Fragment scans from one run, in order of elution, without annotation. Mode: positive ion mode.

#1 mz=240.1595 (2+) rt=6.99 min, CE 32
80.2798 (9), 81.0699 (100), 84.0809 (50), 87.3302 (10), 88.8300 (10), 95.7022 (10), 99.0799 (49), 181.9173 (37), 199.1458 (24), 199.9287 (12), 222.1510 (21), 226.0461 (47), 227.0210 (20), 229.0016 (21), 234.1505 (14), 242.0387 (21), 319.2389 (12), 346.2141 (14), 363.2270 (43)

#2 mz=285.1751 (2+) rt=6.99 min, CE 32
55.0542 (42), 66.2702 (31), 84.0806 (65), 84.9597 (45), 95.0856 (87), 105.5440 (28), 109.8709 (31), 147.0028 (26), 188.0015 (36), 235.1563 (77), 242.9291 (52), 244.1621 (100), 244.6630 (40), 276.1631 (42)

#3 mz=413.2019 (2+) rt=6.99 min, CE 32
72.0809 (39), 74.0602 (100), 84.0445 (44), 86.0967 (14), 102.0558 (18), 133.0608 (47), 140.0713 (39), 155.0436 (34), 168.0673 (20), 185.0943 (20), 203.1024 (99), 231.0975 (53), 254.1154 (19), 301.1425 (28), 360.1450 (14), 377.2574 (16), 435.2674 (13), 466.2774 (17), 578.2874 (23), 595.3072 (74), 596.3235 (15), 724.3596 (24)

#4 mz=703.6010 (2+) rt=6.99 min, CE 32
101.0705 (20), 110.0715 (100), 120.0810 (28), 126.0918 (11), 129.1020 (59), 130.0498 (12), 136.0756 (21), 147.0760 (15), 156.0768 (20), 185.1645 (26), 192.0912 (10), 222.1226 (10), 223.1080 (20), 251.1019 (10), 658.3215 (9), 693.3339 (11), 699.0858 (10), 699.3440 (18), 699.8328 (9), 703.6035 (94), 862.0975 (10), 867.4402 (10)

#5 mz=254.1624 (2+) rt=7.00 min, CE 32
72.0812 (10), 81.0700 (100), 99.0808 (69), 110.0713 (31), 114.1028 (98), 156.0767 (48), 187.1166 (12), 196.1225 (12), 214.1587 (10), 236.1514 (33), 237.5984 (28), 240.9377 (10), 245.1581 (11), 246.6049 (45), 247.1071 (14), 288.1961 (50), 289.1970 (7), 319.1237 (16), 330.2220 (8), 337.1329 (17), 347.2455 (35), 348.2473 (9)

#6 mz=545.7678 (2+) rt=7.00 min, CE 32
87.0553 (8), 120.0812 (100), 183.1491 (6), 249.1234 (11), 267.1339 (28), 307.6353 (6), 347.6490 (6), 356.1623 (9), 390.1938 (10), 398.7067 (43), 399.2072 (13), 404.1908 (9), 412.7043 (11), 472.2375 (9), 500.2227 (12), 536.7630 (8), 597.2393 (8), 614.2647 (36), 615.2647 (7), 796.4061 (11), 824.4017 (30), 825.3994 (9)

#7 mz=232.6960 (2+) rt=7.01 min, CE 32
58.0655 (13), 72.0808 (90), 84.0811 (18), 85.0284 (21), 112.1120 (19), 144.1281 (28), 183.9120 (12), 200.6571 (16), 201.0482 (19), 201.1809 (63), 201.6819 (14), 206.1731 (11), 214.6714 (45), 215.1774 (100), 215.6783 (24), 219.0250 (11), 223.6767 (98), 224.1820 (71), 224.6853 (17), 393.3113 (69), 394.3117 (16), 406.3199 (12)

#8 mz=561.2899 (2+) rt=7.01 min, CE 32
84.0445 (65), 84.0811 (26), 86.0964 (18), 101.0712 (18), 102.0551 (27), 110.0716 (60), 129.1025 (54), 226.0782 (42), 336.1659 (34), 337.1512 (71), 354.1768 (21), 355.1642 (18), 382.1702 (17), 477.2477 (17), 554.6278 (38), 561.2853 (51), 594.3415 (48), 704.3928 (18), 705.3737 (31), 722.3982 (100), 723.4019 (32), 878.4918 (28)

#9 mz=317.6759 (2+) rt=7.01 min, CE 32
67.0548 (10), 81.0697 (11), 84.0437 (10), 84.0819 (10), 84.4208 (9), 85.0286 (23), 86.0966 (79), 110.0718 (30), 156.0774 (25), 173.0965 (10), 188.0705 (87), 205.0965 (100), 221.1041 (12), 248.1107 (15), 249.0998 (37), 266.1245 (20), 267.1097 (46), 290.6636 (13), 297.1872 (13), 299.1979 (21), 451.1491 (10), 581.2962 (14)

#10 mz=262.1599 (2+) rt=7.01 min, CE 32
84.0810 (14), 84.9605 (18), 87.0554 (27), 112.1119 (12), 158.1174 (13), 173.1309 (10), 174.9006 (12), 182.1367 (15), 195.6432 (18), 200.6340 (32), 209.6389 (89), 210.1413 (20), 213.1269 (24), 222.1304 (21), 222.6317 (10), 223.1929 (24), 232.6416 (100), 233.1445 (24), 245.5856 (13), 248.8986 (27), 248.9663 (11), 409.2697 (21)

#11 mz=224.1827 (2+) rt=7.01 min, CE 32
84.0811 (6), 98.0963 (3), 109.0883 (3), 112.1123 (6), 116.0968 (3), 123.1046 (4), 144.1279 (10), 149.9624 (3), 158.1253 (5), 167.1324 (4), 201.1806 (27), 201.6815 (6), 206.1719 (5), 208.0337 (7), 210.0136 (3), 214.6721 (7), 215.1777 (41), 215.6796 (9), 224.1823 (21), 226.0437 (100), 227.0413 (14), 228.0222 (9)

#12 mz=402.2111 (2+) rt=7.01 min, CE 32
70.0653 (8), 72.0809 (53), 75.6182 (7), 84.0445 (11), 84.0803 (9), 86.0970 (8), 87.0555 (20), 88.0403 (10), 102.0559 (9), 110.0707 (16), 129.7676 (9), 133.0610 (100), 187.1084 (12), 203.1031 (25), 215.1012 (10), 231.0979 (33), 360.1383 (27), 473.2219 (11)

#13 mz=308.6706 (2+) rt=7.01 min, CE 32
69.0703 (8), 84.0810 (9), 86.0965 (100), 87.1001 (7), 110.0714 (16), 129.1032 (13), 130.0872 (10), 147.1128 (23), 156.0788 (10), 208.8834 (9), 215.1394 (29), 218.8688 (9), 221.1071 (7), 227.1668 (10), 243.1367 (14), 249.1005 (9), 260.1977 (12), 262.8941 (12), 267.1094 (9), 276.1511 (6), 373.2834 (9), 502.3214 (13)

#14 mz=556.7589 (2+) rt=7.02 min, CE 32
84.0809 (2), 87.0554 (3), 110.0716 (5), 120.0812 (8), 129.1022 (3), 212.1404 (2), 294.1158 (2), 366.1016 (5), 409.6984 (3), 432.7009 (2), 483.2290 (3), 497.7249 (2), 506.2357 (10), 506.7348 (4), 525.7592 (5), 526.2556 (2), 547.7553 (2), 548.2469 (8), 548.7479 (3), 556.7601 (100), 619.2202 (4), 747.4167 (2)

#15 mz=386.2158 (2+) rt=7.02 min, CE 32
70.0650 (27), 72.0808 (100), 84.0451 (12), 84.0808 (27), 86.0970 (23), 90.0550 (53), 95.3181 (9), 102.0550 (12), 110.0706 (14), 120.0814 (16), 129.1027 (76), 217.1929 (13), 240.1345 (15), 255.1077 (22), 303.8012 (11), 323.9546 (11), 470.2162 (12), 565.2884 (19), 583.3128 (30), 587.0635 (12)

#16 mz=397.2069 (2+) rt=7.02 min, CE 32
70.0649 (18), 78.9602 (14), 84.0455 (17), 84.0807 (67), 86.0960 (20), 129.1024 (100), 147.1140 (19), 240.1351 (23), 302.7867 (16), 467.4653 (16), 564.3135 (16), 771.4163 (22)

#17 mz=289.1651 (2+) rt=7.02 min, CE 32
57.3644 (11), 81.0701 (18), 84.0813 (13), 88.9621 (11), 110.0711 (50), 156.0783 (33), 227.1142 (18), 234.1562 (22), 242.9311 (14), 243.1616 (17), 257.1575 (36), 257.6543 (12), 262.1473 (14), 264.6238 (15), 266.1617 (86), 266.6643 (25), 271.1552 (27), 272.6212 (26), 273.6265 (100), 280.1598 (29), 282.6349 (19), 360.8987 (11)

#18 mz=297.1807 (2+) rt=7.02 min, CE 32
73.0468 (4), 225.0432 (2), 265.0198 (7), 266.9989 (4), 281.0518 (22), 283.0308 (19), 285.0453 (3), 299.0620 (100), 300.0622 (8)

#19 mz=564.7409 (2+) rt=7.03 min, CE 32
87.0553 (5), 110.0716 (11), 120.0807 (6), 195.0813 (6), 254.1248 (8), 411.1671 (16), 411.6678 (6), 443.2745 (7), 489.2818 (11), 514.2186 (11), 525.2167 (7), 528.2909 (6), 533.7268 (17), 534.2229 (12), 542.7279 (22), 543.2288 (9), 546.3016 (33), 547.3200 (6), 555.7364 (17), 556.2334 (15), 564.7412 (100), 568.2072 (10)

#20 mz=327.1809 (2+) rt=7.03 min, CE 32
83.0601 (3), 91.0539 (4), 98.9841 (4), 103.0545 (6), 107.0492 (6), 109.0635 (3), 110.0713 (20), 131.0492 (7), 263.1646 (7), 272.1702 (21), 272.6692 (8), 281.1758 (22), 281.6772 (7), 286.1675 (5), 295.1722 (28), 295.6721 (14), 304.1783 (84), 304.6791 (29), 318.1758 (14), 318.6780 (5), 327.1811 (100), 434.2681 (3)

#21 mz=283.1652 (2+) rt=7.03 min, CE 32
110.0713 (68), 119.0867 (9), 156.0772 (71), 159.1180 (15), 167.0935 (16), 195.0895 (22), 201.1292 (11), 213.0984 (100), 216.1193 (11), 230.1156 (14), 235.1279 (8), 256.1501 (23), 265.1553 (61), 265.6568 (20), 273.6283 (19), 283.1624 (14), 285.0087 (33), 299.2035 (16), 301.0613 (23), 317.2144 (10), 444.2827 (15), 472.2823 (10)

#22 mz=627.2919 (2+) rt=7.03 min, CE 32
110.0714 (51), 113.0710 (14), 195.1145 (5), 212.1395 (40), 239.1519 (6), 240.1341 (22), 241.1320 (5), 243.1083 (8), 540.2630 (5), 552.7773 (7), 553.2715 (5), 575.2610 (5), 583.7765 (5), 596.2925 (9), 596.7880 (11), 605.2979 (100), 605.7953 (49), 756.3652 (17), 871.3929 (12), 967.4998 (6), 970.4621 (19), 971.4511 (7)

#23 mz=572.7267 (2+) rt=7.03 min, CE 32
110.0716 (17), 120.0811 (24), 183.1503 (18), 254.1250 (17), 404.6457 (17), 425.6656 (38), 426.1633 (24), 439.6624 (17), 490.6883 (17), 499.2013 (100), 499.7014 (48), 500.2096 (18), 513.1982 (20), 517.2499 (29), 541.7141 (19), 542.2051 (18), 550.2119 (19), 550.7143 (51), 551.2162 (27), 563.7209 (33), 564.2225 (23), 572.7301 (79)

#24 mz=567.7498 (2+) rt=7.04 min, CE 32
86.0965 (9), 110.0713 (12), 120.0812 (10), 268.1018 (26), 366.1008 (6), 508.2160 (6), 517.2408 (8), 527.7139 (7), 528.2125 (10), 535.7325 (15), 536.2323 (12), 536.7268 (30), 537.2252 (17), 545.7312 (15), 546.2302 (8), 549.7250 (8), 550.2261 (12), 558.2343 (6), 558.7415 (54), 559.2399 (34), 567.7506 (100), 805.3662 (5)

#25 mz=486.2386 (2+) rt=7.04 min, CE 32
70.0653 (100), 84.0809 (9), 86.0965 (21), 87.0554 (13), 88.0394 (10), 110.0715 (32), 120.0809 (88), 129.1024 (10), 156.0766 (12), 183.1504 (10), 201.1237 (27), 390.1942 (9), 398.7069 (30), 399.2080 (9), 463.7289 (8), 472.2416 (16), 486.2428 (15), 500.2265 (11), 571.6649 (10), 572.0004 (10), 614.2654 (30), 824.4059 (10)

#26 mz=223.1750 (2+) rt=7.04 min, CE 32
207.0323 (7), 209.0114 (3), 214.1699 (5), 223.1746 (7), 225.0430 (100), 226.0430 (5), 227.0217 (10)

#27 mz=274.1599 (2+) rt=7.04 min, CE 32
85.0280 (30), 110.0719 (100), 121.0279 (67), 151.0372 (19), 156.0772 (72), 167.0357 (64), 179.0343 (22), 196.0606 (24), 197.0439 (36), 201.1287 (25), 213.0980 (95), 214.0719 (16), 215.9089 (20), 216.1192 (17), 232.0808 (16), 250.6286 (16), 256.1489 (23), 259.9016 (20), 265.1535 (47), 265.7129 (22), 299.2045 (18), 391.1797 (27)

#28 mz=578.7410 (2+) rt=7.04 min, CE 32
84.0443 (24), 84.0807 (13), 86.0963 (20), 101.0711 (9), 110.0715 (80), 120.0812 (13), 129.1023 (14), 136.0752 (20), 176.0399 (10), 237.1257 (15), 251.0754 (10), 268.1019 (78), 521.2194 (8), 547.7185 (13), 548.2324 (9), 556.7233 (14), 569.7358 (61), 570.2332 (30), 574.2225 (29), 578.7415 (100), 827.3483 (24), 871.3637 (9)

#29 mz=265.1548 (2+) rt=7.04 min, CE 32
60.2434 (9), 69.0698 (10), 100.9374 (14), 110.0711 (91), 156.0764 (78), 159.1182 (13), 167.0934 (13), 195.0868 (25), 201.1279 (16), 202.9865 (20), 213.0986 (100), 220.9969 (23), 251.0098 (15), 253.1871 (11), 265.1576 (31), 299.2027 (13)

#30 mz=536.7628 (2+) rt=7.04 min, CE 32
86.0967 (10), 87.0554 (16), 110.0716 (20), 120.0810 (100), 130.0498 (11), 136.0878 (8), 249.1237 (49), 390.1935 (10), 398.7067 (23), 399.2099 (9), 500.2260 (13), 521.2562 (11), 521.5896 (12), 528.2521 (15), 536.7635 (67), 597.2361 (15), 614.2652 (45), 615.2618 (9), 796.4067 (11), 807.3729 (9), 824.4018 (27), 825.4040 (9)

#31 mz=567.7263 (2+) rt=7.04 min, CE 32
84.0445 (10), 86.0964 (14), 110.0715 (15), 120.0811 (13), 251.0739 (11), 268.1015 (42), 366.1020 (11), 499.2334 (10), 508.2199 (15), 517.2386 (14), 527.7104 (11), 528.2115 (18), 535.7313 (33), 536.2263 (21), 536.7285 (48), 537.2236 (28), 545.7282 (22), 546.2300 (13), 549.7190 (14), 550.2212 (21), 558.7421 (100), 559.2402 (64)

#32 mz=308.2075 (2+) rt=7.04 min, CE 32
70.0660 (25), 83.5102 (15), 84.0444 (18), 84.0806 (16), 86.0965 (40), 87.0558 (39), 98.0245 (16), 102.0549 (19), 110.0715 (100), 147.1138 (14), 152.5806 (69), 153.0798 (18), 167.0927 (26), 178.0638 (18), 184.6425 (14), 186.2865 (16), 208.8847 (15), 227.1663 (21), 262.8937 (23), 334.2424 (21), 417.3029 (23), 466.1642 (17)

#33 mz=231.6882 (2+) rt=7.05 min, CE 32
58.0654 (12), 81.0699 (5), 84.0808 (8), 85.0287 (5), 110.0970 (4), 112.1122 (9), 143.1021 (4), 148.1125 (5), 157.1183 (8), 166.1222 (7), 183.9125 (5), 199.1463 (4), 200.1534 (23), 200.6564 (6), 205.1641 (4), 214.1697 (41), 214.6724 (14), 223.1753 (100), 223.6765 (25), 231.6882 (7), 334.2383 (8), 405.3091 (13)

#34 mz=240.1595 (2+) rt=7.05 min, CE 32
81.0700 (100), 84.0807 (44), 86.0967 (11), 99.0800 (55), 124.2196 (8), 177.4058 (9), 181.9172 (23), 222.1511 (12), 226.0445 (40), 227.0266 (12), 228.0232 (12), 229.0033 (22), 234.1499 (24), 242.0390 (13), 243.0155 (11), 319.2384 (23), 363.2297 (38)

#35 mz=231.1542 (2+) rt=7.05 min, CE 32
58.0655 (9), 72.0805 (3), 81.0703 (5), 84.0810 (7), 109.0887 (3), 110.0971 (3), 112.1119 (7), 143.1025 (6), 148.1122 (3), 157.1168 (7), 166.1232 (4), 191.1474 (3), 199.1465 (6), 200.1537 (22), 205.1647 (5), 209.1616 (3), 214.1696 (44), 217.0319 (3), 223.1750 (100), 334.2361 (6), 388.2826 (3), 405.3126 (13)

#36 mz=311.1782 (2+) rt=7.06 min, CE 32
84.0445 (21), 85.0285 (17), 110.0715 (15), 130.0500 (20), 191.6479 (8), 205.6438 (12), 219.1671 (12), 233.1646 (15), 242.1705 (6), 247.1627 (33), 247.6623 (8), 256.1681 (20), 256.6712 (6), 270.1653 (17), 270.6688 (5), 288.1758 (79), 288.6776 (22), 293.1681 (7), 311.1793 (100), 336.2539 (8), 382.2882 (5), 456.2845 (9)

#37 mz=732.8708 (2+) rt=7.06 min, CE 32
110.0715 (31), 119.0818 (11), 120.0810 (25), 129.1024 (39), 136.0757 (10), 230.1133 (11), 245.0765 (7), 319.1400 (6), 647.5779 (6), 647.8315 (6), 652.3323 (6), 666.3207 (11), 688.8419 (7), 692.8425 (72), 693.0966 (100), 693.3489 (84), 693.6001 (47), 693.8473 (14), 699.3424 (6), 699.6016 (8), 765.3924 (8), 878.4677 (6)

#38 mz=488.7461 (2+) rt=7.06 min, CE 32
70.0653 (72), 74.0602 (7), 86.0964 (7), 120.0652 (17), 120.0814 (100), 121.0845 (6), 249.1237 (11), 267.1342 (24), 290.6270 (7), 299.1410 (12), 341.6854 (35), 342.1870 (8), 355.6818 (6), 386.1780 (16), 415.2203 (6), 472.2266 (8), 479.7415 (9), 500.2222 (45), 501.2206 (6), 682.3621 (13), 710.3592 (32), 711.3602 (7)

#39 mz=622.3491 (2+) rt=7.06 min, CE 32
86.0965 (83), 101.0710 (50), 102.0550 (16), 110.0715 (37), 120.0810 (26), 129.1022 (54), 147.1131 (17), 185.1649 (100), 213.1598 (46), 226.1204 (13), 231.0978 (19), 259.0924 (16), 261.1560 (26), 332.1925 (44), 341.2187 (14), 431.2609 (22), 507.2674 (42), 507.7658 (15), 516.2709 (24), 802.4266 (14), 903.4804 (40), 1031.5436 (25)

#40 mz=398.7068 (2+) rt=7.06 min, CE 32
70.0653 (100), 84.0814 (7), 86.0964 (43), 87.0555 (14), 88.0398 (13), 110.0719 (16), 112.0873 (8), 115.0870 (41), 138.0910 (9), 155.1176 (22), 156.0768 (9), 183.1146 (8), 201.1238 (16), 255.1112 (8), 339.1376 (8), 381.6809 (7), 390.1955 (15), 390.6931 (7), 398.7068 (20), 500.2494 (11), 614.2728 (13), 682.3303 (7)

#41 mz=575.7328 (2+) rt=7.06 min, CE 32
84.0445 (34), 84.0807 (29), 86.0965 (38), 101.0713 (17), 110.0714 (100), 120.0814 (35), 129.1015 (27), 136.0769 (16), 156.0764 (15), 164.0810 (10), 182.0936 (15), 187.1439 (27), 201.1231 (11), 268.1022 (52), 521.2219 (25), 532.3036 (51), 553.7141 (45), 554.2343 (14), 567.2214 (16), 568.2087 (63), 569.2133 (15), 575.7354 (88)

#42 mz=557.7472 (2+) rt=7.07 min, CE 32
84.0443 (12), 86.0962 (29), 87.0551 (20), 110.0714 (100), 120.0815 (46), 136.0753 (17), 209.1400 (13), 237.1288 (30), 366.1029 (16), 469.8891 (32), 470.2176 (18), 483.7304 (17), 498.2261 (11), 506.7419 (48), 507.2320 (15), 526.2541 (33), 535.7308 (29), 536.2401 (17), 548.2479 (12), 548.7447 (53), 549.2436 (21), 704.3172 (17)

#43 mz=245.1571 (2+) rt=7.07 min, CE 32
70.0653 (55), 81.0698 (46), 84.9597 (22), 99.0802 (24), 104.1070 (18), 113.0351 (68), 114.1026 (48), 120.0808 (46), 164.9003 (24), 183.9123 (100), 199.9435 (36), 201.9233 (24), 202.8729 (19), 213.1113 (21), 213.9584 (39), 214.1676 (19), 217.9535 (45), 218.8681 (41), 220.8835 (43), 231.9680 (29), 236.1517 (40), 288.1960 (18)

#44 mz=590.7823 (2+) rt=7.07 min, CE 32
84.0444 (60), 84.0810 (39), 86.0966 (50), 101.0712 (27), 102.0549 (37), 110.0715 (100), 129.1022 (62), 136.0757 (30), 141.0660 (47), 156.0775 (21), 159.0762 (60), 187.0716 (52), 212.1413 (25), 240.1353 (19), 497.2578 (29), 568.7902 (44), 569.2908 (21), 594.3389 (35), 722.3978 (63), 723.3927 (23), 724.4124 (21), 993.5031 (23)

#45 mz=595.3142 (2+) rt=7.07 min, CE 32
84.0446 (32), 84.0807 (29), 86.0964 (34), 101.0710 (17), 102.0549 (9), 110.0715 (100), 120.0807 (18), 129.1023 (35), 130.0497 (7), 136.0760 (23), 147.0761 (7), 156.0771 (9), 185.1658 (9), 201.1222 (9), 223.1086 (29), 251.0999 (10), 462.2956 (37), 572.7639 (11), 573.2747 (7), 577.3187 (14), 687.9819 (8), 1169.3319 (9)

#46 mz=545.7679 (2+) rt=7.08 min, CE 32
87.0549 (7), 120.0813 (100), 249.1231 (13), 267.1339 (33), 339.1367 (7), 347.6468 (10), 356.1620 (11), 390.1920 (11), 398.7041 (49), 399.2078 (12), 404.1864 (11), 412.6992 (13), 472.2322 (12), 486.2263 (7), 500.2198 (14), 536.7539 (11), 597.2377 (9), 614.2645 (42), 615.2581 (10), 796.3973 (13), 824.4011 (43), 825.4033 (11)

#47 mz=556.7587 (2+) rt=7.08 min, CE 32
84.0440 (4), 84.0809 (6), 86.0964 (9), 87.0552 (3), 106.0498 (2), 110.0715 (27), 120.0812 (7), 129.1026 (7), 166.0611 (3), 251.1515 (4), 366.1014 (4), 426.2762 (2), 497.7256 (2), 506.2343 (11), 506.7311 (4), 525.7709 (5), 526.2593 (2), 548.2435 (6), 551.5280 (4), 551.7801 (2), 556.7587 (100), 619.2152 (3)

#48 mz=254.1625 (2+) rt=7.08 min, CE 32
55.0546 (5), 72.0809 (11), 79.0542 (6), 81.0700 (100), 82.0736 (5), 97.0757 (8), 99.0806 (64), 114.1028 (93), 161.1187 (7), 162.1276 (4), 186.1284 (4), 187.1168 (5), 196.1208 (9), 214.1585 (5), 234.1488 (7), 236.1534 (12), 245.1577 (6), 288.1959 (43), 289.1992 (7), 330.2191 (5), 347.2444 (35), 348.2442 (5)

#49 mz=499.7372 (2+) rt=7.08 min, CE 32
70.0653 (8), 87.0550 (3), 88.0394 (2), 110.0711 (4), 112.0872 (3), 120.0814 (6), 201.1235 (2), 252.0583 (2), 369.1531 (2), 385.2021 (3), 386.1790 (8), 426.2072 (2), 440.7021 (2), 449.2143 (10), 449.7143 (4), 468.7329 (5), 472.2278 (6), 477.7258 (2), 490.7309 (2), 491.2238 (5), 499.7376 (100), 505.1768 (3)

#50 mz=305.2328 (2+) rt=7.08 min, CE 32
58.0655 (18), 84.0446 (46), 84.0808 (26), 85.0287 (7), 112.1120 (27), 130.0500 (24), 202.8749 (11), 218.8672 (19), 220.8843 (11), 233.1606 (8), 242.1649 (7), 256.1624 (14), 265.1674 (12), 287.7157 (10), 288.1664 (23), 296.7267 (49), 297.2249 (18), 305.2341 (100), 400.2834 (12), 436.3069 (10), 463.3190 (11), 481.3274 (33)

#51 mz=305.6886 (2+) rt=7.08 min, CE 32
58.0655 (30), 84.0443 (100), 84.0808 (53), 85.0285 (14), 98.0963 (14), 112.1121 (53), 130.0497 (53), 202.8714 (12), 218.8675 (34), 219.8694 (12), 220.8837 (23), 256.1624 (26), 265.1674 (28), 287.7132 (21), 288.1689 (47), 296.7260 (96), 297.2297 (31), 400.2834 (22), 436.3060 (24), 463.3148 (22), 481.3273 (72), 482.3246 (15)

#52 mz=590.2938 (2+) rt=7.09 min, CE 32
84.0445 (69), 84.0810 (50), 86.0965 (37), 101.0708 (25), 102.0548 (35), 110.0716 (93), 120.0807 (43), 129.1024 (74), 136.0765 (20), 141.0661 (63), 159.0763 (77), 187.0717 (59), 497.2641 (45), 497.7693 (27), 590.2987 (89), 594.3373 (44), 722.3995 (100), 723.4057 (31), 724.4144 (26), 821.4748 (23), 878.4808 (22), 993.5145 (35)

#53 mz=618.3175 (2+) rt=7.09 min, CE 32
86.0965 (49), 110.0715 (31), 116.0707 (10), 129.1023 (34), 136.0757 (32), 147.0762 (12), 181.0603 (13), 199.1801 (10), 217.0819 (47), 226.1192 (16), 227.1753 (9), 243.1462 (12), 245.0769 (100), 358.1607 (59), 389.2028 (9), 471.2454 (24), 503.2536 (11), 560.7435 (9), 649.2979 (9), 666.3212 (26), 765.3900 (27), 878.4733 (10)

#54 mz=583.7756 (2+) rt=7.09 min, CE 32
84.0446 (11), 84.0809 (10), 86.0964 (16), 110.0715 (59), 113.0711 (22), 114.0551 (8), 120.0808 (12), 129.1026 (13), 156.0770 (46), 195.1146 (12), 212.1398 (66), 239.1519 (10), 240.1346 (41), 531.7486 (12), 532.2680 (20), 553.2659 (10), 561.7814 (100), 562.2831 (50), 669.3331 (31), 784.3589 (24), 883.4318 (35), 884.4344 (12)

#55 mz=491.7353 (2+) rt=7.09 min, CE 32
70.0654 (12), 84.0446 (14), 84.0809 (15), 86.0966 (26), 87.0551 (9), 88.0391 (13), 110.0715 (69), 120.0811 (53), 129.1031 (13), 144.0815 (8), 156.0767 (7), 162.0920 (14), 173.1284 (9), 201.1240 (26), 207.1132 (100), 208.1156 (10), 235.1077 (21), 249.0995 (7), 402.1766 (9), 420.1884 (10), 447.3029 (21), 748.3580 (18)

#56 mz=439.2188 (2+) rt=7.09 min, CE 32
66.1104 (8), 70.0653 (11), 72.0813 (10), 74.0600 (12), 84.0446 (35), 84.0811 (24), 86.0967 (12), 88.0398 (48), 106.7916 (9), 110.0715 (100), 129.0685 (10), 129.1032 (14), 133.0618 (16), 244.0899 (11), 317.2155 (11), 421.2281 (19)

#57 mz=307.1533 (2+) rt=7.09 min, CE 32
109.0637 (9), 110.0714 (33), 178.1284 (20), 178.6304 (8), 184.1288 (12), 226.1571 (79), 226.6572 (24), 235.1622 (64), 235.6647 (21), 244.1687 (9), 249.1600 (23), 249.6606 (7), 258.1649 (26), 275.1450 (61), 275.6472 (14), 284.1506 (73), 284.6514 (20), 298.1461 (31), 298.6523 (8), 307.1545 (100), 342.2433 (8), 360.2561 (8)

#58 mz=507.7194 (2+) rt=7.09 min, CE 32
84.0444 (22), 84.0805 (20), 101.0706 (9), 102.0547 (9), 110.0712 (40), 114.1028 (35), 120.0809 (100), 129.1023 (34), 156.0777 (15), 166.0605 (8), 213.0988 (30), 235.1175 (12), 288.1954 (8), 292.1399 (9), 310.1486 (19), 347.2436 (17), 404.2792 (12), 463.3293 (39), 498.7186 (10), 507.7256 (26), 604.8280 (29), 605.3278 (14)

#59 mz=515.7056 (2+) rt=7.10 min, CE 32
84.0444 (20), 86.0959 (19), 110.0716 (36), 120.0812 (17), 183.1501 (26), 201.1246 (22), 254.1264 (20), 263.5763 (19), 347.6232 (21), 368.6481 (30), 369.1399 (21), 390.6501 (20), 403.2068 (18), 442.1780 (100), 442.6808 (37), 456.1737 (17), 484.6934 (19), 485.1862 (16), 493.6923 (61), 506.7008 (28), 507.2027 (18), 515.7066 (64)

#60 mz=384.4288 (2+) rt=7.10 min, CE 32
84.0449 (20), 86.0963 (22), 108.9250 (14), 110.0715 (19), 190.8740 (16), 202.8742 (18), 208.8845 (20), 218.8662 (20), 220.8834 (19), 225.0956 (24), 240.1003 (27), 294.9548 (23), 304.1271 (21), 304.6258 (22), 304.9390 (14), 318.6170 (22), 322.9495 (18), 327.1295 (100), 327.6346 (23), 367.9070 (14), 368.4165 (81), 368.9199 (31)

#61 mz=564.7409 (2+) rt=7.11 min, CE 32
84.0448 (9), 84.0812 (7), 86.0966 (10), 110.0715 (77), 111.0744 (8), 129.1028 (5), 136.0869 (6), 156.0781 (4), 195.0875 (5), 201.1257 (4), 213.0970 (12), 425.2621 (9), 426.2516 (11), 442.2690 (11), 443.2740 (76), 444.2760 (18), 461.2847 (19), 462.2970 (63), 502.2597 (4), 528.2867 (10), 546.3010 (100), 547.3066 (20)

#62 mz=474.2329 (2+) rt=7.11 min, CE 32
70.0653 (30), 74.0601 (44), 84.0445 (46), 86.0963 (29), 87.0554 (78), 88.0395 (46), 102.0552 (33), 112.0874 (28), 129.0658 (39), 143.0819 (52), 159.0923 (46), 171.0766 (53), 188.0703 (100), 188.1041 (74), 205.0976 (60), 216.0981 (63), 442.7171 (46), 465.2291 (87), 465.7241 (89), 603.3248 (88), 732.3677 (93), 733.3720 (26)

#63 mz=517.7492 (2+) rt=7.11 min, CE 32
84.0447 (30), 86.0965 (26), 110.0721 (17), 115.0502 (48), 157.0614 (48), 159.0921 (23), 185.0569 (36), 188.0707 (77), 202.0824 (100), 205.0973 (49), 213.0870 (17), 269.1261 (17), 408.2083 (19), 474.2806 (24), 500.2299 (23), 508.7453 (65), 509.2402 (63), 603.3245 (75), 604.3284 (17), 732.3698 (53), 833.4168 (80), 834.4206 (25)

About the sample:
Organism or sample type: Homo sapiens
Acquired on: Thermo Q Exactive HF-X Orbitrap
Preparation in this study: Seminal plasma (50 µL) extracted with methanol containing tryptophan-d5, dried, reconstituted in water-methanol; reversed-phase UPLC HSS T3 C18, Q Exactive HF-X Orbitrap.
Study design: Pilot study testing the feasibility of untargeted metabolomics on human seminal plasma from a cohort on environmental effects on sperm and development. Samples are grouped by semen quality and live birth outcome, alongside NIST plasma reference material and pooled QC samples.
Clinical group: low semen quality
Material: seminal plasma
Birth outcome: Live birth
Run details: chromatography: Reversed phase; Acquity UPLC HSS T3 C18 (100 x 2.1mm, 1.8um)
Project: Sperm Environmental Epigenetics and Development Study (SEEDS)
